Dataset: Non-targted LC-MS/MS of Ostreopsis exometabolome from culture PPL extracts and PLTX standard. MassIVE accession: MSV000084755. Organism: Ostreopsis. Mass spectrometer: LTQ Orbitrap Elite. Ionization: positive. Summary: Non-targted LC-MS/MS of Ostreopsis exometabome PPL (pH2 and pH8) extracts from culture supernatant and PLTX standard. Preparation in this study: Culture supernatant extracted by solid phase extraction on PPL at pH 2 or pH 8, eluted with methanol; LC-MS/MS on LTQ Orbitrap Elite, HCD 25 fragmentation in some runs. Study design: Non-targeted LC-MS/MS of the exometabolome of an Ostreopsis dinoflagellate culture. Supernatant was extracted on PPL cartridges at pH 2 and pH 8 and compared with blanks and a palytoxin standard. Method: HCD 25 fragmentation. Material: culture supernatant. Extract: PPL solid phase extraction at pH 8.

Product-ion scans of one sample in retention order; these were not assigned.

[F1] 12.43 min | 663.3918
-----
* (97.1258, 6)
* (129.8331, 6)
* (145.8192, 6)
* (170.8728, 6)
* (464.6902, 7)
* (486.1960, 6)
* (513.4522, 7)
* (540.1617, 6)
* (646.2965, 9)
* (663.3895, 100)
-----

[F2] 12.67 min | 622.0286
-----
* (193.2262, 5)
* (302.1303, 5)
* (363.6785, 6)
* (416.9580, 8)
* (455.9823, 6)
* (477.9837, 16)
* (540.0049, 100)
* (541.0021, 9)
* (558.0070, 10)
* (560.1358, 5)
-----

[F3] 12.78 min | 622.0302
-----
* (393.9674, 5)
* (442.2451, 5)
* (455.9840, 8)
* (477.9921, 19)
* (516.1995, 6)
* (540.0054, 100)
* (541.0115, 6)
* (558.0107, 17)
-----

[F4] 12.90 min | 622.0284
-----
* (234.1051, 4)
* (261.0027, 5)
* (348.8781, 5)
* (477.9877, 19)
* (478.9818, 7)
* (532.0754, 6)
* (540.0040, 100)
* (541.0029, 7)
* (558.0136, 12)
* (613.0290, 5)
-----
